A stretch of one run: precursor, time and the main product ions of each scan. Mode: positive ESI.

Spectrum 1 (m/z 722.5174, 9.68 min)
(117.0866, 270);(141.1107, 252);(173.1525, 577);(174.1410, 225);(203.1522, 216);(219.2103, 207);(233.1660, 207);(283.2584, 559);(309.2683, 225);(323.2871, 216);(337.1019, 352);(340.2128, 234);(341.2220, 243);(358.2458, 243);(361.2550, 225);(365.1349, 487);(381.1084, 1000);(382.1092, 334);(383.1115, 225);(384.2486, 270);(445.7863, 234);(505.3240, 252);(600.2861, 406);(651.4781, 216);(719.6196, 252);(720.6247, 442);(720.6599, 559);(720.9582, 261)

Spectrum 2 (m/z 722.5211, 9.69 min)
(117.0884, 557);(166.1259, 354);(173.1525, 569);(175.1305, 316);(231.1963, 494);(233.1725, 430);(283.2619, 1000);(284.2621, 671);(330.7452, 316);(337.0953, 506);(365.1336, 532);(381.1077, 924);(382.1106, 405);(383.1025, 304);(385.8052, 380);(457.3240, 316);(599.2907, 443);(714.0344, 595);(714.2051, 316);(715.1459, 392);(715.1884, 316);(716.0553, 304);(716.5449, 342);(717.8600, 392);(719.2936, 316);(719.3629, 494);(720.2089, 380);(720.6383, 835)

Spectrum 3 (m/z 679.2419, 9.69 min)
(186.1229, 31);(233.1730, 42);(283.2616, 33);(337.1025, 664);(338.1032, 185);(365.1327, 1000);(366.1353, 314);(367.1406, 41);(383.1402, 30)

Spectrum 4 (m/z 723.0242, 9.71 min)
(117.0893, 177);(135.0971, 68);(173.1511, 227);(231.1916, 68);(233.1708, 88);(250.1656, 71);(270.1399, 83);(283.2570, 119);(284.2674, 78);(298.7505, 88);(337.1021, 68);(347.2715, 88);(365.1339, 71);(371.2299, 111);(381.1055, 189);(382.1106, 136);(400.6757, 83);(412.8733, 73);(521.4095, 73);(557.3931, 73);(705.4912, 73);(712.5321, 86);(714.5422, 81);(715.0403, 73);(717.0224, 68);(720.5414, 136);(720.6382, 151);(721.3200, 1000)

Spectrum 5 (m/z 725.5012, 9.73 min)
(115.1085, 141);(117.0888, 80);(173.1522, 128);(175.1332, 74);(215.1611, 41);(233.1714, 67);(272.7078, 48);(291.2102, 60);(329.2787, 47);(337.1031, 122);(338.1084, 52);(359.2549, 41);(365.1336, 44);(381.1038, 103);(557.3697, 45);(714.0298, 48);(714.5544, 58);(715.0363, 61);(716.5038, 52);(717.0107, 51);(721.3138, 60);(721.3636, 49);(722.0445, 52);(722.3201, 52);(722.5483, 926);(723.0535, 1000);(723.3270, 90);(723.5538, 483)

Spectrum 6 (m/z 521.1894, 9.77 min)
(98.9833, 1000);(105.0303, 271);(106.0331, 286);(129.9864, 271);(141.1605, 329);(144.0784, 329);(149.0606, 357);(157.0987, 343);(217.9759, 300);(239.0134, 271);(239.1373, 529);(243.1344, 286);(257.1445, 314);(298.8633, 414);(317.9419, 300);(365.1328, 229);(379.2927, 286);(519.3470, 300);(519.4496, 557)

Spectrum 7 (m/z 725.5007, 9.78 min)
(115.1106, 108);(117.0907, 42);(173.1512, 99);(174.1533, 43);(175.1290, 51);(231.1923, 59);(253.0674, 33);(298.7378, 50);(337.1020, 93);(365.1396, 48);(369.2547, 30);(381.1077, 94);(382.1169, 34);(383.1029, 31);(714.0326, 68);(714.5341, 57);(715.5276, 31);(716.5179, 32);(717.0156, 34);(721.3154, 43);(722.3160, 49);(722.5514, 890);(723.0520, 1000);(723.5548, 573)

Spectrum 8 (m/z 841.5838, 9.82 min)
(115.1089, 187);(117.0900, 362);(173.1513, 375);(174.1506, 149);(183.1352, 94);(210.1066, 115);(226.9485, 123);(233.1764, 111);(255.1462, 89);(265.9606, 98);(283.2653, 115);(291.2247, 102);(298.8563, 115);(321.1261, 136);(337.1072, 98);(371.2350, 98);(398.8435, 94);(407.2894, 128);(466.1160, 98);(487.3140, 94);(572.3344, 98);(771.7523, 98);(831.0988, 106);(838.1521, 94);(838.6322, 1000);(838.9720, 123);(839.1378, 817);(839.6312, 579)

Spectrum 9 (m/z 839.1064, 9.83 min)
(115.1078, 755);(145.1183, 439);(160.0252, 439);(173.1508, 983);(175.1329, 404);(185.1353, 474);(187.1062, 386);(189.1486, 386);(207.7832, 386);(217.9348, 386);(227.1223, 439);(231.1961, 1000);(255.2288, 421);(257.1125, 386);(291.2240, 456);(322.7242, 404);(337.1049, 597);(342.8584, 386);(346.1675, 421);(348.2824, 386);(369.2457, 404);(424.3320, 456);(429.2865, 527);(540.4388, 421);(835.5662, 404);(835.6652, 474);(835.8142, 456);(837.1279, 772)

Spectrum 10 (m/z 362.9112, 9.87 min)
(89.0245, 53);(105.0318, 354);(106.0359, 169);(127.0630, 70);(158.9612, 115);(162.9686, 70);(163.0731, 1000);(164.0763, 674);(165.0780, 93);(166.0798, 65);(226.9504, 90);(227.9950, 53);(236.0717, 56);(243.0969, 211);(243.1250, 59);(295.0876, 56);(348.3210, 62)

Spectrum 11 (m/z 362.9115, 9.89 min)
(105.0329, 232);(106.0348, 116);(128.1005, 36);(158.9618, 71);(163.0732, 1000);(164.0762, 143);(183.1083, 38);(226.9455, 45);(243.0963, 82);(329.2680, 40);(340.8439, 36);(361.1379, 38)

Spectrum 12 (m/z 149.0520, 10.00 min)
(90.8998, 225);(105.0303, 1000);(108.0901, 225);(112.9514, 206);(114.9612, 216);(120.0819, 216);(121.1037, 333);(122.9661, 265);(124.0111, 225);(128.9455, 225);(130.0046, 186);(130.9606, 176);(131.9259, 147);(131.9794, 225);(132.9817, 216);(136.9636, 186);(140.0451, 255)

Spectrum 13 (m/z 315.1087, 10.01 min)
(105.0322, 582);(119.0796, 37);(149.0583, 1000);(150.0615, 122);(151.0648, 44);(152.1468, 42);(177.0889, 210);(178.0951, 44);(179.9099, 44);(188.9953, 46);(216.7883, 37);(240.0838, 44);(246.8464, 42);(246.8901, 37);(294.0123, 39);(295.2169, 52)

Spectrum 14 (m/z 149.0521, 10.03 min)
(89.9255, 48);(90.9009, 64);(105.0273, 338);(106.0334, 112);(121.0225, 66);(128.9437, 97);(129.9948, 51);(130.0809, 48);(130.9596, 125);(131.9231, 74);(131.9698, 64);(131.9926, 61);(143.0460, 66);(149.0518, 1000)

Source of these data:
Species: Homo sapiens
Instrument: maXis
Preparation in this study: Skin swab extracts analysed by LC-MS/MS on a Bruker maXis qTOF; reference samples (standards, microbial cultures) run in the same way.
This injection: material: skin swab
Project: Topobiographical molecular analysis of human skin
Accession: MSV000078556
